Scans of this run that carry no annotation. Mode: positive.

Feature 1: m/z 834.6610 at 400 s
Large (> 30 %) | 737.499 133.085 817.583 738.506 818.584 635.380
Medium (10–30 %) | 161.035 191.120 431.331 357.005

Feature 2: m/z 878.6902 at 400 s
Large (> 30 %) | 781.539 861.619 862.609 440.500 266.168 337.105 679.723 133.084 373.057 223.155

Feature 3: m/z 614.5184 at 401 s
Large (> 30 %) | 597.457 598.455
Medium (10–30 %) | 415.250 183.216 221.138 133.087 309.193 337.105 321.251 265.165

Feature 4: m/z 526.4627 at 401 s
Large (> 30 %) | 509.406 327.201
Medium (10–30 %) | 510.407 133.086 221.137 511.408 177.110
Small (≤ 10 %) | 315.285 195.129 318.843

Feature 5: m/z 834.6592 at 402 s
Large (> 30 %) | 737.503 738.505 817.584 175.097
Medium (10–30 %) | 739.498 820.612 827.035 127.150 283.267 575.835

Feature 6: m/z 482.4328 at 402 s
Large (> 30 %) | 465.379 283.174
Medium (10–30 %) | 466.382 284.175 183.208 117.073
Small (≤ 10 %) | 133.087 239.144 271.266 144.074

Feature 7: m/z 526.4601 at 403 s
Large (> 30 %) | 509.404
Medium (10–30 %) | 510.409 327.202 133.086 177.112 328.208 221.139
Small (≤ 10 %) | 511.405 183.209 283.187

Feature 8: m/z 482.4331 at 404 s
Large (> 30 %) | 465.378 283.176 177.112 466.381
Medium (10–30 %) | 133.086 221.138 284.179 480.401 239.142 265.166

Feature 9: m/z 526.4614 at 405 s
Large (> 30 %) | 509.406 327.200 510.408
Medium (10–30 %) | 265.165 271.260 328.202 177.115 133.086 183.214
Small (≤ 10 %) | 465.381

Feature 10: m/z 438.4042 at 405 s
Large (> 30 %) | 239.148 421.351 133.086 422.356
Medium (10–30 %) | 221.138 240.154 177.111 423.358 207.127 113.137

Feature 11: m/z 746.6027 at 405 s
Large (> 30 %) | 729.533 730.550 221.144 177.117 731.543 743.465 325.195
Medium (10–30 %) | 129.013 191.131 336.202

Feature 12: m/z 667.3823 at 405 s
Large (> 30 %) | 664.468 663.467 365.136 325.197
Medium (10–30 %) | 665.467 367.206
Small (≤ 10 %) | 366.140 279.227 287.686 199.154

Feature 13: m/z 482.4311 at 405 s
Large (> 30 %) | 283.176 465.380 466.384
Medium (10–30 %) | 177.110 133.085 284.178 315.292
Small (≤ 10 %) | 141.114 221.140 480.405

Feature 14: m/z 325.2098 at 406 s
Large (> 30 %) | 137.134 118.087 285.277 323.273 310.269 143.106 286.288 115.074 211.201 267.269

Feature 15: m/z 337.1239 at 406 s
Large (> 30 %) | 118.084 245.219 320.293 222.199 335.220 158.107 297.706 153.129 112.040 335.186

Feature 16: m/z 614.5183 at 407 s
Large (> 30 %) | 597.456
Medium (10–30 %) | 598.463 177.110 599.464 221.138 415.252 315.288 133.085
Small (≤ 10 %) | 265.161 337.105

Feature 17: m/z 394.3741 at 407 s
Large (> 30 %) | 195.122 377.326
Medium (10–30 %) | 133.086 378.326 196.126 307.130
Small (≤ 10 %) | 155.096 113.135 124.080 377.744

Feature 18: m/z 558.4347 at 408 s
Large (> 30 %) | 549.892 550.391 552.367 133.086 458.790 550.891
Medium (10–30 %) | 377.220 552.858 283.264 105.067

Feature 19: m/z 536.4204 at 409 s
Large (> 30 %) | 527.877 528.377 530.351 528.878 533.388 133.087 124.080 534.400 530.848
Medium (10–30 %) | 279.234

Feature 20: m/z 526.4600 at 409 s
Large (> 30 %) | 509.405 327.202
Medium (10–30 %) | 510.405 133.085 177.114 221.138 183.209 271.264 328.205 265.169

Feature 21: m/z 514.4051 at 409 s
Large (> 30 %) | 505.863 506.363 177.093 508.845 508.343
Medium (10–30 %) | 105.032 133.085 506.866 377.197 414.763

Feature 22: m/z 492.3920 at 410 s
Large (> 30 %) | 483.849 484.350 486.330
Medium (10–30 %) | 486.832 484.853 133.085 487.332
Small (≤ 10 %) | 485.354 392.749 489.361

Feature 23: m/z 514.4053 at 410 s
Large (> 30 %) | 505.863 506.363 508.842
Medium (10–30 %) | 133.084 177.091 508.345 105.037 161.096 377.198 507.367

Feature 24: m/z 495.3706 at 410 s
Large (> 30 %) | 486.330 492.864 492.364 483.852 484.352 486.831 484.852
Medium (10–30 %) | 177.110 221.140 487.329

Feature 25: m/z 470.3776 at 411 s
Large (> 30 %) | 461.838 464.315 462.340
Medium (10–30 %) | 464.818 133.086 462.843 465.319 370.738
Small (≤ 10 %) | 373.215 463.340

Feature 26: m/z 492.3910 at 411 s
Large (> 30 %) | 483.851 484.352
Medium (10–30 %) | 486.328 484.849 133.086 392.744 364.774 295.689 395.722
Small (≤ 10 %) | 333.189

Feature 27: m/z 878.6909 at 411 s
Large (> 30 %) | 861.612 133.086 309.281 177.110 874.557 862.615 876.029 283.254 876.528 863.607

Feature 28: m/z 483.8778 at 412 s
Large (> 30 %) | 465.381 283.176 255.228
Medium (10–30 %) | 466.383 133.084 392.741 384.736 393.761 316.161 315.253

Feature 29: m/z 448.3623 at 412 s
Large (> 30 %) | 439.824 440.324 442.303 440.825
Medium (10–30 %) | 442.805 348.724 133.087 351.200 431.315
Small (≤ 10 %) | 177.112

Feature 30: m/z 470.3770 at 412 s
Large (> 30 %) | 461.835 462.338 464.316
Medium (10–30 %) | 133.086 464.817 462.841 199.129 453.321 177.116 279.839

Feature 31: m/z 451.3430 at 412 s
Large (> 30 %) | 442.301 440.325 442.803 439.823
Medium (10–30 %) | 340.207 351.196 448.839 133.085 443.305 448.334

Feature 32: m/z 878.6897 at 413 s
Large (> 30 %) | 862.620 876.023 861.618 876.523 875.512 876.569 316.062 793.709 874.991 275.080

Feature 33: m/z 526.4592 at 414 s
Large (> 30 %) | 509.405 327.201
Medium (10–30 %) | 510.406 177.109 133.086 315.289
Small (≤ 10 %) | 221.138 511.410 399.310 239.149

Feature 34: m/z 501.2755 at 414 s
Large (> 30 %) | 177.090 498.365 229.215 211.204 105.028 131.067 398.200 430.055 165.092 482.329

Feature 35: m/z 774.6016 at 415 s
Large (> 30 %) | 255.233
Medium (10–30 %) | 757.533 256.233 309.275 133.085 135.103 177.110 178.117 501.255 772.486

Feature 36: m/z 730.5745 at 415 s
Large (> 30 %) | 255.232 713.499 256.237
Medium (10–30 %) | 177.111 133.086 315.291 714.522 221.136 265.164 397.243

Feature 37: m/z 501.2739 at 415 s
Large (> 30 %) | 229.214 227.241 273.180 109.103 283.191 142.939 177.094 247.228 322.231 424.389

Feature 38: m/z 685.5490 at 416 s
Large (> 30 %) | 255.232 133.084
Medium (10–30 %) | 271.265 503.308 669.479 213.107 309.185 353.218 177.113 315.287

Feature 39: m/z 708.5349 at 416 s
Large (> 30 %) | 704.547 365.131 383.176 705.549 283.266 133.083 355.286
Medium (10–30 %) | 367.216 119.086 149.099

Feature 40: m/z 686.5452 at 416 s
Large (> 30 %) | 255.232
Medium (10–30 %) | 133.085 669.478 256.235 177.111 670.482
Small (≤ 10 %) | 265.167 309.188 221.136 271.262

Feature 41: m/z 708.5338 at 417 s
Large (> 30 %) | 365.135 704.548 705.448 309.284
Medium (10–30 %) | 705.541 353.176 366.135 187.052 591.676 321.158

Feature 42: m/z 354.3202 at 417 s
Large (> 30 %) | 100.075 118.087 132.102
Medium (10–30 %) | 308.291 219.212 237.218 165.095 331.302 336.169 130.050

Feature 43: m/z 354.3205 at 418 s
Large (> 30 %) | 118.085 100.076 219.208
Medium (10–30 %) | 193.128 101.059 118.106 175.142 181.080 127.092 141.127

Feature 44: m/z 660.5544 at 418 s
Large (> 30 %) | 658.509
Medium (10–30 %) | 641.484 642.494
Small (≤ 10 %) | 459.285 177.114 221.140 265.160 271.264 133.086 315.287

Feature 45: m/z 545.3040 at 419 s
Large (> 30 %) | 425.326 466.415 543.400 441.323 467.421 309.280 327.261 397.287 273.180 310.281

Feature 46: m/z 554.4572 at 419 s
Large (> 30 %) | 255.232
Medium (10–30 %) | 256.235 537.398 177.113 133.085
Small (≤ 10 %) | 371.229 538.403 221.136 282.127 265.161

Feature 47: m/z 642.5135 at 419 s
Large (> 30 %) | 255.232
Medium (10–30 %) | 626.463 625.450 256.237 133.084 399.216
Small (≤ 10 %) | 334.232 287.150 297.281 257.245

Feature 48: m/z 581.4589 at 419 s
Large (> 30 %) | 255.233
Medium (10–30 %) | 256.236 257.235 537.396 307.180
Small (≤ 10 %) | 371.219 199.123 496.361 268.159 286.214

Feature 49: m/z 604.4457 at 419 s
Large (> 30 %) | 163.079 273.179 309.280 321.209 375.204 599.364 596.746 601.450 427.170 455.361

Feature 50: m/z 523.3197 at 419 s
Large (> 30 %) | 509.404 443.336 444.337
Medium (10–30 %) | 327.198 510.410 177.111 315.293 271.262 421.349
Small (≤ 10 %) | 283.171

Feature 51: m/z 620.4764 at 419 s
Large (> 30 %) | 163.076 221.114 133.085
Medium (10–30 %) | 105.033 617.488 272.134 201.128 281.171 364.290 164.080

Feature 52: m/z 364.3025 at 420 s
Large (> 30 %) | 285.134 362.267 362.305 321.163 318.163
Medium (10–30 %) | 139.093 319.151 143.004 303.180 313.047

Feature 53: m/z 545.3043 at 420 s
Large (> 30 %) | 142.940 425.324 377.265 227.104 318.190 174.125 206.084 543.523 105.038 467.415

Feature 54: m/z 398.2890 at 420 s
Large (> 30 %) | 396.285 294.115
Medium (10–30 %) | 145.121 340.290 303.185 342.306 134.098 151.111 176.888 286.172

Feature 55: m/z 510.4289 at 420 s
Large (> 30 %) | 255.232
Medium (10–30 %) | 493.373 256.234 494.375 133.084
Small (≤ 10 %) | 177.111 271.261 387.311 493.426 328.195

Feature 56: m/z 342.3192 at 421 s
Large (> 30 %) | 132.102
Medium (10–30 %) | 163.074 105.034
Small (≤ 10 %) | 296.294 118.086 133.106 247.237 164.081 229.074 211.207

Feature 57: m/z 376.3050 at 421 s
Large (> 30 %) | 166.086 120.081
Medium (10–30 %) | 121.086 374.303 211.202 167.090 103.056
Small (≤ 10 %) | 124.124 291.163 102.049

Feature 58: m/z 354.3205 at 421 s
Large (> 30 %) | 118.086
Medium (10–30 %) | 308.298 219.211 119.090
Small (≤ 10 %) | 237.223 121.103 331.302 107.067 122.103 238.224

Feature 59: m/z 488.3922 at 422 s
Large (> 30 %) | 441.281 303.161 345.943 221.131 362.215 189.154 195.131 229.990 307.266

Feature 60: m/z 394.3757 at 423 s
Large (> 30 %) | 377.326 378.329 195.124
Medium (10–30 %) | 133.086 177.121 271.259 196.120
Small (≤ 10 %) | 255.219 107.070 127.148

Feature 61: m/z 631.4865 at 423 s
Large (> 30 %) | 629.233 507.198 625.413 622.922 133.085 367.212 623.455 628.512 293.035 409.127

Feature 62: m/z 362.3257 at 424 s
Large (> 30 %) | 163.075 138.091 121.064 105.034 164.078
Medium (10–30 %) | 122.073 103.057 120.892 321.115 150.157

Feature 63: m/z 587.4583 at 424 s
Large (> 30 %) | 578.912 579.417 133.085 509.404 337.099 579.920 233.066 581.395 569.317
Medium (10–30 %) | 377.210

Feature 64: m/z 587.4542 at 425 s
Large (> 30 %) | 578.913 457.348 509.406 177.109 371.794 581.885 579.406 579.917 133.086 377.208

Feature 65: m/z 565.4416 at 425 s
Large (> 30 %) | 556.899 557.399 133.085 559.374
Medium (10–30 %) | 177.108 557.907 458.782 221.137 142.093 563.318

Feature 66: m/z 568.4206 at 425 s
Large (> 30 %) | 565.413 565.913 566.412
Medium (10–30 %) | 556.904 566.916 177.111 559.373 133.085 557.398 559.868

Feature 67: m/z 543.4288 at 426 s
Large (> 30 %) | 534.885 535.389 537.362 535.888 537.859
Medium (10–30 %) | 133.085 538.366 507.494 177.114 210.127

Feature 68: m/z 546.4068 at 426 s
Large (> 30 %) | 543.901 543.399 534.886 537.362 535.385
Medium (10–30 %) | 544.403 544.904 538.365 535.882 177.110

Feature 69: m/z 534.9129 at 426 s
Large (> 30 %) | 436.775 243.145 177.112 371.787 532.353 361.716 285.276 417.236 102.066 526.365

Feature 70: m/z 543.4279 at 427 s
Large (> 30 %) | 534.883 535.384 133.085 535.882 537.862
Medium (10–30 %) | 538.362 537.364 274.186 510.516 375.204

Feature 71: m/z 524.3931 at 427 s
Large (> 30 %) | 521.888 521.384 512.871 513.375 522.386 515.348
Medium (10–30 %) | 513.872 515.853 516.348 522.889

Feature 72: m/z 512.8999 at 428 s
Large (> 30 %) | 227.201 510.401 133.085 377.206 479.805 504.862 510.343
Medium (10–30 %) | 414.761 504.362 415.265

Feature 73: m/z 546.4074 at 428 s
Large (> 30 %) | 543.403 543.897 535.392 544.398 337.097 537.863 544.904 133.086 534.886 537.361

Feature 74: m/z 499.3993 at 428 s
Large (> 30 %) | 490.859 491.360 493.337
Medium (10–30 %) | 491.857 493.838 392.748 395.230
Small (≤ 10 %) | 133.086 177.113 494.346

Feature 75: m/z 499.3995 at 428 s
Large (> 30 %) | 490.857 491.358
Medium (10–30 %) | 493.838 493.336 491.860 133.086 392.749
Small (≤ 10 %) | 492.364 330.231 494.342

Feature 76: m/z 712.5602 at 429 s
Large (> 30 %) | 281.248 695.491 282.251
Medium (10–30 %) | 619.441 696.487 220.126 121.097 177.109 265.160 133.088

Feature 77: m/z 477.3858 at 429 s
Large (> 30 %) | 468.845 469.345 471.322
Medium (10–30 %) | 471.824 133.086 469.846 373.215
Small (≤ 10 %) | 370.738 362.218 377.214

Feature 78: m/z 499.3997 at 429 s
Large (> 30 %) | 490.858 491.361
Medium (10–30 %) | 493.337 493.834 497.345 133.085 393.247 392.744 384.242 491.859

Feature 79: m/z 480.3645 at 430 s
Large (> 30 %) | 468.846 471.823 471.325 469.346 477.859 477.359 373.210 472.324
Medium (10–30 %) | 469.846 133.087

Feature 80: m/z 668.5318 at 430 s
Large (> 30 %) | 281.248 651.470
Medium (10–30 %) | 282.248 652.468 121.101 135.118 337.104 133.086 214.185
Small (≤ 10 %) | 653.473

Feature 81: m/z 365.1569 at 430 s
Large (> 30 %) | 132.100 363.294 252.084 343.178
Medium (10–30 %) | 99.046 243.101 256.074 149.136 165.079 317.098

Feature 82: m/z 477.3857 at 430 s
Large (> 30 %) | 468.845 469.345 471.321
Medium (10–30 %) | 471.826 469.848 362.220
Small (≤ 10 %) | 370.733 133.086 197.222 470.348

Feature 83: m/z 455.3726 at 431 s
Large (> 30 %) | 446.833 447.332 449.308
Medium (10–30 %) | 449.810 348.721 340.208 447.836 133.086 448.342 177.114

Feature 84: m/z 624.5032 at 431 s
Large (> 30 %) | 281.248 607.443
Medium (10–30 %) | 608.443 282.247 177.118 213.185
Small (≤ 10 %) | 121.105 133.086 185.153 609.451

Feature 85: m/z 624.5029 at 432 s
Large (> 30 %) | 281.247 607.443
Medium (10–30 %) | 282.250 608.444
Small (≤ 10 %) | 133.083 609.435 219.208 221.133 178.117 263.818

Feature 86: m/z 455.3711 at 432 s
Large (> 30 %) | 446.832 449.310 447.334 453.316 340.212
Medium (10–30 %) | 348.724 133.087 351.197 177.111 447.838

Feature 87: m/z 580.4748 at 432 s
Large (> 30 %) | 281.248 563.417
Medium (10–30 %) | 282.251 564.419
Small (≤ 10 %) | 95.088 213.185 221.137 219.209 565.427 457.352

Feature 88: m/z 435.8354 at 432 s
Large (> 30 %) | 427.293 425.319
Medium (10–30 %) | 427.797 340.214 424.820 433.837 133.085 354.166 417.329 214.027

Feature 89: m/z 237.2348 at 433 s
Large (> 30 %) | 219.210 135.116 121.101 149.133
Medium (10–30 %) | 111.080 109.101 220.214 163.147 163.078 137.134

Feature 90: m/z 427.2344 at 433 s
Large (> 30 %) | 425.284 424.280 188.103
Medium (10–30 %) | 142.941 307.183 166.092 133.088 322.320 106.060 144.078

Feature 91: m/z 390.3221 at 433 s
Large (> 30 %) | 166.086 120.081 329.163 311.146 167.092
Medium (10–30 %) | 217.036 103.052 171.033 235.046 149.018

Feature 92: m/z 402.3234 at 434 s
Large (> 30 %) | 166.086 120.080
Medium (10–30 %) | 167.088
Small (≤ 10 %) | 103.054 121.085 356.295 121.100 219.211 237.222 357.294

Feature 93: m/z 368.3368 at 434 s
Large (> 30 %) | 132.101
Medium (10–30 %) | 322.308 366.139
Small (≤ 10 %) | 121.102 350.310 323.309 118.085 135.115 237.220 111.084

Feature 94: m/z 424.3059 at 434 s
Large (> 30 %) | 227.200
Medium (10–30 %) | 317.153 294.183 422.351 329.206 422.305 145.015 215.141 228.206 310.271

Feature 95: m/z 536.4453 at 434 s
Large (> 30 %) | 281.247 519.390
Medium (10–30 %) | 282.248 520.388
Small (≤ 10 %) | 311.194 516.205 213.183 281.304 99.082 214.176

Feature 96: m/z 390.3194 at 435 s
Large (> 30 %) | 149.022 107.053 199.026 306.163 177.117 317.201 120.082 99.080 142.164 283.171

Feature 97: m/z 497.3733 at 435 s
Large (> 30 %) | 479.401 153.001 255.230 412.279 92.059 173.093 374.702 335.211 247.056 288.158

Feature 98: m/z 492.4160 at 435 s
Large (> 30 %) | 281.247 282.249
Medium (10–30 %) | 475.358 211.095 476.364
Small (≤ 10 %) | 95.084 311.171 322.160 135.113 120.082

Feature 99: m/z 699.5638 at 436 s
Large (> 30 %) | 269.247 133.085 177.112 683.488 221.136
Medium (10–30 %) | 285.272 222.142 270.251 329.301 337.106

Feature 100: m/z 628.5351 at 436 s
Large (> 30 %) | 415.249 611.473 612.475 327.197 133.087 177.112 329.305 113.061 265.174 171.139

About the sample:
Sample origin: Homo sapiens
Mass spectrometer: maXis
Material: skin swab
Project: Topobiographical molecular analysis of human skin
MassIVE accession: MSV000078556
